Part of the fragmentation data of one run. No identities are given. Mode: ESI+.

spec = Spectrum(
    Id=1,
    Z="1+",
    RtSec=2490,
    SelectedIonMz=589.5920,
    ms2={67.0450: 5, 68.9761: 9, 71.0581: 5, 81.0930: 18, 83.0960: 11, 85.0450: 6, 95.1270: 16, 97.0050: 15, 111.1281: 8, 121.0851: 10, 123.1470: 6, 125.0730: 5, 135.1510: 12, 136.9560: 4, 139.1610: 6, 149.0430: 6, 219.2100: 9, 237.1451: 7, 255.2450: 4, 265.2870: 6, 372.7880: 6, 589.5840: 100}
)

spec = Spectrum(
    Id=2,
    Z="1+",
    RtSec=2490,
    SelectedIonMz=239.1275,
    ms2={54.9771: 7, 56.9500: 29, 66.9350: 6, 68.9710: 9, 73.0500: 38, 81.0890: 10, 85.0730: 6, 89.0750: 31, 91.0100: 62, 95.0500: 10, 104.9850: 24, 109.0450: 12, 119.1521: 8, 123.0491: 9, 133.0771: 10, 136.9701: 8, 148.9010: 10, 155.1030: 9, 161.0871: 9, 165.1531: 10, 182.9800: 11, 221.0950: 100}
)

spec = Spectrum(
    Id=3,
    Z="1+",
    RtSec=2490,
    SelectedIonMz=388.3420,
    ms2={70.9951: 14, 73.0490: 4, 74.0581: 4, 91.0360: 12, 101.1051: 17, 102.0990: 3, 111.0770: 16, 129.0771: 51, 147.1420: 100, 148.9701: 4, 166.9940: 3, 221.0911: 4, 224.1730: 4, 226.0930: 6, 227.0551: 11, 228.0070: 10, 239.2361: 3, 241.1440: 6, 241.9420: 4, 284.8980: 4, 303.0270: 6, 355.1070: 11}
)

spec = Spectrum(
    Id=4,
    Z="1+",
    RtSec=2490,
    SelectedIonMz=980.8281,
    ms2={82.9510: 53, 100.0540: 98, 102.1201: 100, 281.0320: 36, 347.7940: 45, 369.2890: 32, 440.7491: 37, 478.6680: 31, 526.4501: 56, 533.2850: 34, 534.2941: 33, 571.4570: 43, 578.5340: 28, 583.4530: 29, 636.1430: 28, 681.1850: 97, 695.5420: 44, 746.4750: 42, 754.4630: 30, 845.6450: 31, 882.9680: 35, 918.8420: 33}
)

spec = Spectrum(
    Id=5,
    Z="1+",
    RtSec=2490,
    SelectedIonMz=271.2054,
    ms2={54.9081: 61, 57.0311: 98, 69.0471: 66, 71.0920: 72, 80.9800: 56, 83.0760: 53, 95.0801: 97, 97.0230: 48, 135.0531: 43, 137.1290: 42, 142.0680: 59, 146.9310: 81, 148.9960: 50, 154.9700: 53, 159.1920: 47, 173.1220: 56, 187.1300: 49, 197.1251: 77, 211.0230: 63, 215.1991: 58, 229.0471: 89, 253.1620: 100}
)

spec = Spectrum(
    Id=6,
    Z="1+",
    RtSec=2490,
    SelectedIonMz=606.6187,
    ms2={69.0730: 5, 71.0680: 6, 81.0360: 5, 82.9910: 3, 96.9760: 5, 123.0870: 4, 124.9780: 3, 184.0920: 4, 219.2111: 6, 237.1691: 6, 238.1560: 6, 255.1510: 4, 299.3591: 6, 300.2110: 5, 383.1210: 3, 439.2850: 36, 474.0670: 4, 495.3120: 100, 551.3150: 43, 566.0071: 3, 572.5911: 4, 589.3801: 5}
)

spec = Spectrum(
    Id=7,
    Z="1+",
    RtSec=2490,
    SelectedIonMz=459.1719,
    ms2={73.0820: 35, 90.9900: 29, 148.9450: 73, 151.0810: 22, 159.0210: 33, 166.9561: 34, 168.9711: 20, 221.0310: 28, 222.0380: 19, 222.9530: 22, 225.0160: 100, 226.9210: 39, 227.2720: 41, 239.0080: 36, 241.0900: 51, 283.1690: 26, 298.9781: 52, 300.0970: 19, 300.7450: 23, 301.1370: 49, 384.3330: 25, 443.2280: 23}
)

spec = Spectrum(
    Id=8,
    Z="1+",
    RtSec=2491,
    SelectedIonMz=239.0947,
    ms2={56.9281: 34, 69.0371: 16, 73.1050: 25, 74.0140: 12, 81.1051: 8, 88.9781: 9, 91.0010: 17, 96.9430: 23, 105.9911: 17, 109.8860: 8, 121.1141: 9, 133.9710: 10, 138.0731: 10, 139.0290: 12, 149.1030: 9, 163.8880: 11, 176.0050: 9, 183.9751: 19, 195.1061: 14, 197.9810: 9, 205.2490: 8, 222.1460: 100}
)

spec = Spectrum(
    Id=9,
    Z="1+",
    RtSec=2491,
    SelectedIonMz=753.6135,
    ms2={86.0400: 4, 184.1310: 100, 185.0660: 27, 186.0290: 12, 570.6271: 6}
)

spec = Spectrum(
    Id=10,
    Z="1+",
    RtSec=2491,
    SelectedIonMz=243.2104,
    ms2={54.9821: 79, 56.9740: 70, 69.0571: 31, 81.0870: 62, 95.0080: 88, 102.1051: 50, 105.1160: 49, 107.0720: 37, 109.1001: 61, 113.0110: 50, 119.0790: 52, 121.0190: 54, 123.0890: 45, 133.0780: 58, 135.1040: 79, 147.1710: 56, 159.1500: 44, 161.0270: 56, 172.9281: 27, 187.0700: 100, 201.1980: 42, 215.1990: 28}
)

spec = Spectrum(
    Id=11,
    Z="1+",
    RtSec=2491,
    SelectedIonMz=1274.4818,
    ms2={382.8461: 24, 383.9521: 30, 399.9070: 18, 447.9541: 37, 452.9711: 35, 469.1880: 19, 483.6700: 27, 495.9481: 47, 510.8340: 46, 524.0840: 27, 524.8920: 23, 537.2510: 26, 538.0560: 44, 545.6560: 23, 556.6910: 29, 567.9240: 25, 577.8900: 45, 591.8520: 26, 618.8110: 89, 619.8530: 100, 636.9501: 20, 737.0500: 25}
)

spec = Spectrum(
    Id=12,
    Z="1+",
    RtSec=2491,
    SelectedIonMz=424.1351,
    ms2={89.0930: 5, 98.9960: 100, 133.0340: 4, 142.0670: 5, 284.1051: 5, 352.0121: 12, 354.0370: 18, 354.3980: 3, 355.7260: 5, 381.8360: 10}
)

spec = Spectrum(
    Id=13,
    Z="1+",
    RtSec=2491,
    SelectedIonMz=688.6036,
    ms2={66.9890: 11, 94.9700: 14, 121.0111: 15, 123.0080: 15, 133.0350: 20, 143.0091: 12, 146.9810: 23, 161.0531: 25, 189.0730: 23, 203.1511: 12, 226.9920: 12, 231.1150: 11, 273.0960: 15, 369.1010: 32, 369.4561: 100, 382.1991: 13, 397.4550: 16, 483.4390: 11, 502.7511: 14, 524.8010: 15, 539.3430: 14, 547.4740: 11}
)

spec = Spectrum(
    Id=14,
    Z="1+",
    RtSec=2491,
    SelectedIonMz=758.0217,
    ms2={184.0390: 100, 238.9950: 4, 280.9931: 5, 298.7380: 5, 299.1670: 14, 356.8531: 7, 359.0270: 7, 384.8220: 17, 399.6860: 7, 400.7310: 6, 414.9490: 7, 426.8351: 16, 429.1140: 6, 441.8130: 4, 442.8420: 5, 468.8130: 11, 484.7820: 4, 495.9250: 5, 510.9181: 15, 525.8610: 11, 553.0610: 29, 584.9380: 7}
)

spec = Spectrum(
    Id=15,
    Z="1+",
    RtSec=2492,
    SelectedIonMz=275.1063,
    ms2={56.9300: 11, 81.0410: 16, 82.9561: 9, 93.0170: 8, 94.9880: 23, 104.9760: 100, 107.0610: 7, 109.0090: 14, 111.0070: 11, 133.1390: 11, 134.9621: 9, 137.0491: 6, 145.1600: 7, 148.8460: 10, 150.8680: 7, 165.0651: 26, 177.1560: 8, 187.2141: 8, 197.0920: 49, 201.2020: 9, 214.9170: 7, 257.0710: 39}
)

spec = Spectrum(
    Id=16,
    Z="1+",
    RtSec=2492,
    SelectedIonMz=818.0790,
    ms2={111.0770: 8, 183.9760: 100, 185.1080: 15, 186.2341: 9, 298.8040: 9, 356.9880: 9, 384.6670: 24, 399.3050: 10, 426.7500: 12, 428.9430: 11, 468.8591: 17, 495.9190: 14, 510.6900: 17, 511.0210: 23, 525.8781: 17, 552.9720: 32, 584.8391: 28, 716.2090: 9, 726.0280: 8, 734.4930: 9, 748.0301: 8, 758.0980: 12}
)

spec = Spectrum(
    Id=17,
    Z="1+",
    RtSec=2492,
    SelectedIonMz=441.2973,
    ms2={56.9680: 3, 71.0160: 4, 83.1120: 3, 99.0340: 100, 102.0450: 3, 109.0610: 3, 111.1301: 4, 121.0420: 4, 158.9390: 10, 181.0951: 7, 315.1301: 3, 352.1411: 38, 381.2440: 9, 441.3000: 51}
)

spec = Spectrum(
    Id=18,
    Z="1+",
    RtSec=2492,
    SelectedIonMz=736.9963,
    ms2={95.0430: 16, 384.4540: 22, 385.1640: 15, 413.0150: 16, 426.1220: 19, 426.8310: 38, 427.1431: 19, 441.7870: 28, 453.5380: 18, 468.4580: 16, 468.9131: 58, 495.9991: 22, 508.5091: 15, 510.7350: 70, 542.7320: 15, 552.8840: 45, 592.8740: 22, 616.7670: 35, 619.9680: 15, 659.0260: 100, 718.7000: 16, 719.0110: 18}
)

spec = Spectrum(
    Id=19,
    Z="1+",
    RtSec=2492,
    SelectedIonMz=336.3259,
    ms2={57.0020: 43, 57.9570: 26, 67.0460: 34, 69.0430: 40, 71.0200: 44, 82.9710: 58, 84.9790: 27, 89.1270: 42, 95.1110: 82, 108.9970: 58, 121.1260: 56, 123.1011: 89, 135.0610: 57, 137.0280: 25, 149.0680: 74, 163.1150: 34, 174.9281: 32, 202.0070: 67, 272.1001: 26, 273.1571: 26, 301.2120: 42, 319.1570: 100}
)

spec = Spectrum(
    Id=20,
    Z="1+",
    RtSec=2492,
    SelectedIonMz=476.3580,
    ms2={73.0331: 13, 91.0230: 10, 117.0680: 5, 149.0070: 55, 167.0011: 46, 221.0720: 85, 223.0850: 4, 225.0231: 90, 226.9521: 14, 239.0880: 100, 281.0530: 19, 285.0220: 4, 295.0991: 81, 299.0120: 86, 313.0960: 20, 339.2340: 3, 355.0960: 16, 369.1111: 83, 381.3850: 12}
)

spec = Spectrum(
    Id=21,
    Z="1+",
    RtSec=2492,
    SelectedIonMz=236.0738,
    ms2={55.9551: 14, 56.9151: 34, 57.9610: 9, 77.0371: 9, 93.0520: 3, 95.0250: 51, 104.0670: 20, 105.0330: 8, 112.9850: 5, 124.0050: 5, 133.0580: 5, 135.1220: 5, 140.9400: 46, 159.0381: 4, 171.1320: 4, 179.0331: 14, 180.1590: 30, 190.0570: 5, 208.1410: 3, 218.1010: 5, 219.0390: 100, 220.0511: 3}
)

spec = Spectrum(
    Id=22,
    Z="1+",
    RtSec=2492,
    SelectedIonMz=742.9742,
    ms2={124.8710: 10, 184.0670: 74, 355.8400: 11, 356.7180: 7, 398.9131: 8, 411.6970: 40, 425.7890: 19, 426.2950: 8, 426.8181: 25, 428.8650: 7, 467.6820: 15, 468.7760: 27, 469.2370: 20, 482.9730: 8, 495.8270: 39, 510.7921: 41, 524.9330: 25, 537.9460: 100, 560.8030: 7, 577.8521: 9, 618.9030: 7, 619.8391: 79}
)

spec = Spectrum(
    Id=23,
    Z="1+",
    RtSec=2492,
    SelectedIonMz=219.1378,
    ms2={54.9831: 9, 56.0031: 6, 83.0531: 9, 84.0130: 9, 89.0740: 5, 99.0300: 3, 100.0701: 100, 100.9830: 7, 102.0320: 3, 111.0210: 18, 112.0210: 17, 130.0040: 4, 155.0220: 7, 156.0551: 27, 158.0130: 5, 162.0870: 5, 173.1451: 5, 174.0410: 17, 182.9530: 4}
)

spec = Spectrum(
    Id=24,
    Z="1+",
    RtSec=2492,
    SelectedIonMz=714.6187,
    ms2={135.1131: 21, 147.0030: 25, 183.9780: 27, 356.7531: 17, 357.8530: 19, 369.4171: 100, 384.9530: 22, 385.7990: 49, 399.6831: 18, 427.9200: 32, 469.9141: 58, 483.8090: 16, 484.7590: 17, 510.9950: 25, 512.0100: 97, 515.7441: 16, 543.9070: 23, 564.8870: 17, 570.5430: 14, 579.9481: 50, 592.5701: 22, 607.0541: 51}
)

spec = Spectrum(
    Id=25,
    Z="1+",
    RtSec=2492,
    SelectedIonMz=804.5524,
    ms2={83.0811: 4, 86.0830: 13, 132.1051: 6, 146.9730: 20, 183.9490: 15, 441.2350: 4, 489.2131: 4, 495.2740: 3, 594.3390: 3, 599.4910: 11, 621.5140: 100, 621.9410: 9, 663.4530: 6, 745.4531: 39, 745.7820: 5}
)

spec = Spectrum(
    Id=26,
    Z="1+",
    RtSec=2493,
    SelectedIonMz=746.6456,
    ms2={74.0411: 45, 74.9890: 12, 81.0560: 3, 91.0061: 4, 102.0621: 13, 123.0970: 4, 146.8670: 8, 175.0450: 3, 178.9121: 3, 184.0020: 100, 281.1380: 3, 345.2910: 3, 385.1750: 3, 428.3501: 4, 526.9290: 4, 624.6310: 8, 630.2241: 4, 706.9481: 3, 712.9290: 5}
)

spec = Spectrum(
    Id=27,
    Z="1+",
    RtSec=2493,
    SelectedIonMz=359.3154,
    ms2={56.9570: 17, 66.9180: 3, 69.0411: 4, 71.0201: 8, 72.9690: 8, 81.0490: 12, 83.0130: 5, 85.1140: 6, 91.0930: 6, 94.9690: 13, 97.0600: 10, 99.1001: 100, 100.0721: 40, 123.1621: 5, 177.0601: 7, 193.0801: 3, 225.8811: 3, 269.0800: 9, 269.9970: 11, 341.1850: 23, 359.3151: 24}
)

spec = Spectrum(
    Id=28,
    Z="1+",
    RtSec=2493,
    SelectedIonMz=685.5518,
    ms2={72.9560: 5, 149.0490: 5, 184.0370: 5, 299.1510: 3, 355.0640: 10, 358.9000: 10, 359.7060: 8, 360.0871: 6, 429.0750: 3, 429.9861: 9, 555.5270: 3, 570.5790: 100}
)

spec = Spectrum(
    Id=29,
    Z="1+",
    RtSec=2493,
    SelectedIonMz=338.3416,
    ms2={56.9080: 87, 68.9930: 39, 70.9960: 32, 81.0551: 24, 83.0960: 49, 95.0770: 33, 97.0380: 51, 100.0711: 100, 102.0771: 26, 111.0601: 25, 141.1010: 26, 147.0930: 32, 165.1320: 65, 182.1080: 31, 193.1891: 24, 209.8800: 39, 210.1940: 44, 213.1711: 84, 227.0951: 61, 249.1680: 45, 267.1480: 48, 323.3560: 69}
)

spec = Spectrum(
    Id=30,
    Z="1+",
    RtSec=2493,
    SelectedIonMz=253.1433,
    ms2={54.9280: 14, 56.9400: 71, 58.9730: 16, 67.0830: 15, 69.0660: 33, 80.9960: 41, 83.0711: 23, 85.0350: 38, 93.0410: 12, 95.0800: 46, 97.0950: 12, 98.9280: 67, 123.0580: 29, 140.9581: 50, 169.0440: 16, 179.1160: 20, 192.9741: 18, 197.0730: 100, 207.1791: 13, 211.1100: 12, 225.1131: 19, 234.9831: 20}
)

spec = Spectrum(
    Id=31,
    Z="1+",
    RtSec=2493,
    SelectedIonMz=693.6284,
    ms2={135.0830: 13, 147.1180: 16, 161.0690: 15, 162.0380: 10, 215.0831: 9, 325.2710: 10, 369.3311: 24, 370.4100: 49, 371.3630: 100, 372.3651: 35, 399.7900: 9, 425.8711: 18, 468.7610: 15, 481.8271: 10, 483.9441: 13, 509.8930: 37, 524.7870: 37, 551.9700: 78, 552.8831: 10, 556.8560: 9, 583.9531: 16, 633.8140: 14}
)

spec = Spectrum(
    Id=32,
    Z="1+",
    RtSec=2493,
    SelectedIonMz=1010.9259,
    ms2={80.8711: 15, 83.0421: 7, 102.1070: 39, 104.9560: 9, 109.1140: 28, 179.1690: 7, 184.0770: 10, 257.1950: 10, 303.1350: 14, 321.3450: 25, 369.3040: 100, 369.7240: 20, 433.2100: 11, 438.4620: 8, 525.5300: 7, 529.3680: 8, 685.8390: 8, 756.6191: 11, 794.7360: 10, 806.3460: 7, 842.0510: 7, 900.0710: 8}
)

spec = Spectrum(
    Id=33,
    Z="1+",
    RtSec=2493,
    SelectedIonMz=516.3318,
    ms2={85.0321: 10, 88.0781: 6, 89.0381: 4, 102.1400: 100, 119.0960: 24, 126.9940: 3, 133.0491: 5, 327.2080: 7, 355.2680: 13, 404.2610: 4, 415.2030: 5}
)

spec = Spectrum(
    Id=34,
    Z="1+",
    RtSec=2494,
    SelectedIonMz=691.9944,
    ms2={71.0170: 5, 81.0710: 6, 95.0430: 9, 109.0320: 10, 135.0421: 15, 147.1060: 13, 149.0490: 10, 161.0780: 15, 162.1520: 6, 175.0271: 8, 189.1521: 8, 233.2430: 8, 243.2340: 7, 259.1501: 8, 369.3980: 88, 370.3930: 100, 465.8630: 7, 508.0140: 8, 522.8480: 12, 549.9780: 19, 581.9440: 4, 631.9200: 11}
)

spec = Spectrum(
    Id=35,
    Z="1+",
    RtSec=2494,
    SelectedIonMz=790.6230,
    ms2={86.0551: 4, 184.0491: 100, 185.0810: 15, 186.0860: 8, 731.5070: 7}
)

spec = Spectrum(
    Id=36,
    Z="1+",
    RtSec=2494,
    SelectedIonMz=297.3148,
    ms2={57.0151: 37, 68.9530: 20, 71.0570: 15, 72.9631: 20, 81.0230: 25, 83.0840: 18, 85.0530: 7, 91.1130: 30, 93.0281: 17, 95.0491: 13, 97.1281: 14, 121.0310: 6, 133.0140: 10, 139.0620: 12, 177.0181: 6, 199.0480: 8, 224.9720: 37, 226.0100: 16, 227.0470: 100, 229.0940: 12, 281.0050: 13, 283.0220: 19}
)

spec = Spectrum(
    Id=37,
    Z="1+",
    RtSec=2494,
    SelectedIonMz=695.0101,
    ms2={91.0381: 7, 149.0120: 25, 167.0040: 30, 221.0370: 64, 224.9550: 77, 227.0311: 10, 239.0421: 100, 281.0730: 8, 295.1530: 67, 299.1070: 54, 313.0150: 10, 355.2110: 8, 358.7430: 6, 369.1590: 41, 428.8510: 8, 472.0530: 8, 527.9971: 6, 528.8540: 10, 555.8220: 20, 556.1830: 12, 587.9780: 11, 633.9710: 11}
)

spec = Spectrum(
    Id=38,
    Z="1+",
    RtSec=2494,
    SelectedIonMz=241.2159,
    ms2={54.9280: 33, 56.9670: 100, 68.9850: 72, 71.0590: 26, 72.9870: 19, 83.0891: 93, 95.0260: 56, 105.0220: 54, 107.0870: 29, 109.0830: 38, 111.0980: 29, 114.0120: 24, 121.1530: 26, 137.0610: 25, 139.0510: 39, 156.9060: 52, 159.1161: 20, 171.0891: 26, 183.1280: 24, 185.0101: 40, 213.0730: 31, 223.1380: 77}
)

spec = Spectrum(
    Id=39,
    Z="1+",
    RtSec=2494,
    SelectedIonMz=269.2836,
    ms2={56.9561: 9, 69.0170: 5, 71.0540: 4, 81.0920: 4, 83.1070: 6, 85.0780: 4, 95.0411: 5, 97.0330: 6, 99.0321: 100, 109.0890: 4, 111.1100: 4, 125.1080: 3, 135.1590: 4, 213.2210: 4}
)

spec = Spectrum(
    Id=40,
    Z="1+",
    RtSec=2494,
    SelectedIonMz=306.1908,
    ms2={57.0281: 7, 72.9851: 21, 88.0040: 37, 97.0900: 4, 99.0141: 100, 113.0800: 15, 122.0080: 7, 124.9610: 7, 132.9530: 4, 161.8640: 4, 164.1990: 8, 198.0681: 5, 203.1190: 7, 218.1610: 4, 220.1350: 5, 227.2230: 8, 235.9980: 4, 245.1821: 5, 245.9301: 6, 260.2721: 5, 264.1241: 11, 288.1920: 6}
)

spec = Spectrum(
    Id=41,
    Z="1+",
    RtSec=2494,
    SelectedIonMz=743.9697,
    ms2={183.9510: 14, 384.8100: 10, 412.6771: 36, 426.6660: 8, 427.7800: 26, 454.9030: 47, 468.8181: 17, 469.4260: 11, 469.7961: 28, 496.8560: 38, 497.2000: 15, 511.6840: 31, 512.0521: 42, 525.9050: 11, 538.5131: 9, 538.9680: 96, 539.4390: 8, 561.7680: 9, 578.6930: 10, 579.2220: 9, 620.9011: 100, 702.0180: 11}
)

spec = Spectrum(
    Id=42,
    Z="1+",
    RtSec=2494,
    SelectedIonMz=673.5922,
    ms2={68.9680: 6, 81.0301: 16, 95.1020: 7, 107.1021: 7, 123.1260: 9, 135.0370: 6, 148.9840: 6, 229.1940: 6, 247.1451: 9, 257.1570: 6, 273.2680: 6, 313.1911: 5, 345.3181: 6, 369.3730: 16, 381.8251: 7, 385.3360: 11, 396.9070: 7, 399.2191: 6, 423.8900: 8, 465.8060: 7, 549.9741: 15, 673.5861: 100}
)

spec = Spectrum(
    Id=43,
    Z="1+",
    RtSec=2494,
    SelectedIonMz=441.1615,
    ms2={56.9930: 10, 68.9750: 5, 71.0411: 6, 81.0111: 4, 95.0731: 5, 97.0890: 4, 99.0080: 100, 102.0621: 4, 120.9060: 4, 135.1630: 4, 152.9940: 4, 158.9221: 11, 181.0631: 5, 265.1270: 3, 341.1660: 4, 352.0550: 26, 352.4271: 11, 357.0410: 12, 370.9860: 8, 381.3120: 11, 385.1090: 7, 399.3031: 3}
)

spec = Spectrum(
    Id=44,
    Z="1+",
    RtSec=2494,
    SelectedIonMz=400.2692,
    ms2={57.0121: 64, 71.0250: 26, 83.0810: 20, 85.0540: 13, 88.1240: 73, 101.0150: 26, 110.8790: 14, 129.0990: 29, 137.1600: 14, 147.0011: 21, 148.9400: 19, 165.1021: 26, 198.8000: 16, 199.1050: 16, 208.9301: 13, 211.0490: 12, 221.0600: 50, 239.0700: 21, 249.1791: 98, 267.1440: 100, 276.9880: 42, 295.1590: 39}
)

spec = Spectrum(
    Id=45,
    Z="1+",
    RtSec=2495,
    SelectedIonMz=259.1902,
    ms2={54.9140: 43, 56.9581: 37, 69.0390: 22, 80.9880: 28, 91.0080: 31, 95.0691: 28, 101.0120: 31, 105.1290: 36, 107.0751: 28, 109.1271: 36, 111.0990: 33, 119.0621: 44, 121.1201: 34, 122.9520: 100, 129.0331: 35, 133.1270: 63, 135.1001: 29, 147.1250: 100, 160.9220: 27, 175.0330: 62, 189.1580: 25, 241.1361: 25}
)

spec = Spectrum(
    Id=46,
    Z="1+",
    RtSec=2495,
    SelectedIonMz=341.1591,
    ms2={54.9680: 12, 56.9880: 15, 71.0110: 10, 73.0071: 100, 75.0860: 6, 81.0770: 9, 83.0990: 8, 85.0700: 11, 91.0480: 93, 95.0710: 6, 99.0370: 81, 109.1141: 7, 123.1181: 4, 177.0830: 4, 285.2491: 3, 322.9971: 3, 323.3391: 6, 324.9420: 39}
)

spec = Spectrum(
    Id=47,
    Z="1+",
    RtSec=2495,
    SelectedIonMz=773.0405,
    ms2={100.1150: 69, 149.0301: 38, 167.0010: 53, 184.0110: 49, 221.1370: 88, 222.0160: 44, 225.0260: 98, 227.0681: 42, 239.0410: 100, 295.0390: 50, 299.0981: 40, 300.0670: 47, 355.0500: 42, 396.9090: 35, 423.8560: 51, 465.8031: 70, 507.8881: 81, 511.8871: 33, 539.9540: 72, 575.9230: 62, 602.9740: 51, 713.1121: 56}
)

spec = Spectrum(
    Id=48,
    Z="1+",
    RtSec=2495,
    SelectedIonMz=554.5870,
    ms2={70.9510: 15, 85.0680: 12, 88.9500: 9, 123.0400: 7, 167.0680: 12, 178.0800: 9, 223.1150: 10, 243.2431: 7, 257.1031: 25, 357.0920: 8, 358.7491: 23, 385.7610: 28, 386.8220: 100, 396.7370: 20, 425.9140: 14, 428.8280: 70, 438.9211: 17, 442.0601: 7, 454.6620: 16, 470.9600: 11, 501.4850: 11, 512.8391: 23}
)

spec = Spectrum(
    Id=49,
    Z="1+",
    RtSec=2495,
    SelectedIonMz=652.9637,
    ms2={197.0120: 14, 381.7390: 14, 386.7070: 13, 402.7470: 13, 411.0640: 17, 423.9960: 17, 429.8830: 29, 444.7431: 27, 470.6990: 19, 471.7780: 48, 486.4321: 29, 503.7660: 13, 513.6900: 21, 514.1700: 34, 528.7781: 28, 529.2491: 12, 531.9941: 44, 555.6230: 37, 555.9930: 100, 556.4880: 13, 577.4580: 19, 587.8370: 43}
)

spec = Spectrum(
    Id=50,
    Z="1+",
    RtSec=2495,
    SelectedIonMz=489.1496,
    ms2={73.9931: 11, 95.0070: 15, 104.9770: 100, 119.9600: 15, 123.0400: 44, 133.0821: 7, 225.2331: 7, 358.9870: 8, 373.2600: 8, 377.1091: 33, 393.2410: 9, 401.0511: 13, 409.3511: 15, 411.1570: 45, 412.3271: 16, 418.7250: 29, 419.1630: 31, 433.1200: 29, 443.0691: 15, 447.0570: 9, 471.3600: 31, 484.9241: 12}
)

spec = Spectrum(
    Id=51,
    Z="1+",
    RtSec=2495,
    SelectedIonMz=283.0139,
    ms2={54.9520: 11, 88.1031: 39, 142.1021: 100}
)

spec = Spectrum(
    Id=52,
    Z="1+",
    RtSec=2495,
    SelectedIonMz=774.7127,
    ms2={102.0931: 33, 146.9070: 49, 183.9511: 55, 384.7230: 22, 385.8040: 32, 426.8430: 29, 442.8270: 22, 469.9221: 49, 510.8730: 28, 511.8271: 74, 515.8370: 66, 543.9371: 62, 553.9560: 26, 571.5870: 40, 579.9241: 49, 593.0090: 23, 593.5850: 100, 607.2831: 20, 652.5660: 35, 716.6380: 20, 717.1151: 70, 717.5080: 34}
)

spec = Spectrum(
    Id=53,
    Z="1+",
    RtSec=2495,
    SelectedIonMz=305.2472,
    ms2={54.9930: 3, 56.9241: 5, 68.9410: 42, 71.0860: 4, 81.0081: 6, 88.0041: 7, 97.0360: 5, 99.0690: 20, 111.1330: 100, 112.9620: 12, 122.9660: 4, 143.0491: 6, 159.8300: 3, 172.9691: 5, 199.1030: 4, 214.9871: 3, 287.0270: 4}
)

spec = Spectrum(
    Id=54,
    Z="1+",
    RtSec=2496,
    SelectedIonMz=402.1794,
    ms2={72.9250: 15, 91.0210: 10, 99.0240: 57, 100.0650: 17, 148.9700: 20, 167.0000: 19, 168.0180: 13, 171.1510: 21, 184.9910: 13, 221.0470: 33, 222.0190: 45, 225.0250: 76, 226.0170: 100, 226.7670: 10, 227.9840: 17, 239.0970: 47, 240.0820: 58, 295.0220: 13, 296.1100: 84, 299.0440: 16, 300.0420: 36, 314.1860: 25}
)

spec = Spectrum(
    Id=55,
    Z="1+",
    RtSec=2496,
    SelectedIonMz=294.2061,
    ms2={56.9991: 33, 58.9090: 4, 101.0091: 6, 122.9990: 12, 123.9601: 6, 149.9770: 3, 157.0260: 6, 161.0491: 46, 165.0081: 22, 175.0331: 11, 179.1151: 6, 203.0610: 38, 206.0640: 5, 219.1730: 3, 221.0760: 100, 234.2140: 3, 238.2450: 4, 252.1450: 6, 277.0380: 4}
)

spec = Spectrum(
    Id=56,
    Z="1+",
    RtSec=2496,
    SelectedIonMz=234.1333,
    ms2={44.9600: 26, 54.9920: 13, 57.0030: 17, 71.0780: 9, 83.0230: 12, 88.9700: 19, 93.1040: 7, 97.0661: 5, 101.0421: 15, 111.0210: 74, 128.9480: 9, 135.9940: 6, 138.0711: 4, 154.9970: 75, 173.0011: 94, 177.8141: 8, 178.2191: 6, 192.0561: 8, 199.0621: 9, 206.1370: 8, 216.0120: 6, 217.0851: 100}
)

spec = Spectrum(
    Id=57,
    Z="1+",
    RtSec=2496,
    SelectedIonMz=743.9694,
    ms2={184.0840: 100, 271.1681: 10, 357.7581: 10, 385.7800: 11, 413.6540: 12, 428.8221: 22, 441.7841: 11, 456.0340: 16, 497.8260: 30, 511.9520: 16, 512.7290: 31, 526.7610: 15, 537.7490: 10, 538.8560: 12, 539.9940: 62, 540.3810: 10, 579.9320: 13, 621.0131: 10, 621.5031: 11, 621.9120: 45, 622.4520: 11, 660.6340: 12}
)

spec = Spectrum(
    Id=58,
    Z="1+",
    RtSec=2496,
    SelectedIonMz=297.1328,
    ms2={54.9300: 14, 56.9220: 25, 68.9680: 18, 71.0770: 6, 72.9980: 25, 75.0600: 6, 81.0240: 13, 83.0400: 11, 85.1201: 8, 91.1101: 24, 93.0060: 10, 95.0950: 8, 97.1110: 11, 111.0660: 14, 149.1061: 7, 225.0000: 34, 225.8851: 10, 226.2240: 8, 227.0611: 100, 229.0790: 19, 280.9970: 11, 283.0300: 15}
)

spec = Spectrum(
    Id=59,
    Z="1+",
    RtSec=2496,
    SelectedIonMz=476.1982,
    ms2={87.9810: 48, 142.1041: 75, 148.9581: 51, 166.8170: 44, 167.9621: 42, 202.0740: 46, 222.1561: 48, 224.1080: 53, 226.0771: 96, 227.0211: 77, 228.1521: 42, 239.1151: 71, 240.0661: 76, 241.0170: 79, 242.0770: 41, 298.0530: 94, 299.9661: 49, 301.0790: 44, 302.0041: 50, 355.9391: 42, 370.1031: 52, 372.0261: 100}
)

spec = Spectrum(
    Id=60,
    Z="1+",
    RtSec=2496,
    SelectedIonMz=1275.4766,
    ms2={133.0620: 16, 215.2611: 33, 277.1970: 14, 350.1340: 36, 385.1380: 16, 399.9290: 19, 426.7691: 38, 454.7550: 32, 482.9250: 20, 491.9970: 26, 495.7310: 22, 496.9531: 43, 536.5920: 14, 557.8120: 14, 578.8680: 18, 619.8210: 43, 620.8530: 100, 768.4630: 20, 806.5130: 16, 893.2680: 17, 911.4710: 16, 917.1470: 14}
)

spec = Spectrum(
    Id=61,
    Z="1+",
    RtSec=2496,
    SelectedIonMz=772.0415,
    ms2={149.0700: 31, 165.1641: 8, 167.0090: 38, 183.9890: 18, 221.0570: 88, 225.0350: 80, 227.0640: 16, 239.0240: 100, 239.8220: 10, 281.2290: 17, 295.0890: 55, 299.0800: 54, 313.0280: 10, 355.0670: 16, 369.1230: 70, 380.7020: 16, 468.9220: 9, 510.7141: 8, 538.9371: 10, 571.2960: 7, 648.5420: 7, 715.7860: 7}
)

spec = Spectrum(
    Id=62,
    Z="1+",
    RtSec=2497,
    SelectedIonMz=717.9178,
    ms2={184.1351: 53, 358.8540: 46, 384.7450: 29, 386.6681: 77, 399.8130: 39, 402.7350: 42, 427.7580: 45, 428.6720: 100, 429.0421: 70, 443.6690: 67, 470.9010: 78, 485.9331: 47, 512.0121: 33, 512.6760: 62, 513.0781: 86, 516.7720: 66, 523.9220: 68, 544.8851: 37, 566.7531: 30, 580.9670: 83, 593.9650: 51, 607.8970: 78}
)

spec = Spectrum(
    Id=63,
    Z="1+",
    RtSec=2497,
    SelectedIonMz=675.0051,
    ms2={352.8000: 15, 358.8421: 13, 380.7380: 31, 381.0721: 59, 385.0730: 10, 395.4630: 22, 395.9471: 27, 396.9220: 12, 422.8750: 93, 424.6500: 15, 438.0370: 21, 438.6750: 20, 464.7550: 51, 465.1810: 24, 479.7291: 13, 506.8470: 64, 507.2251: 17, 520.9521: 13, 521.9091: 66, 549.0530: 100, 672.7100: 22, 673.2490: 53}
)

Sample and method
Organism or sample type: Homo sapiens
Acquired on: Orbitrap Eclipse
This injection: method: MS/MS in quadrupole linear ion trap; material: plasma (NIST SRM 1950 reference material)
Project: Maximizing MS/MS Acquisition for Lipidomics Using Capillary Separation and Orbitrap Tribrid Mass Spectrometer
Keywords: lipidomics, nanoLC, tribrid instrument
MassIVE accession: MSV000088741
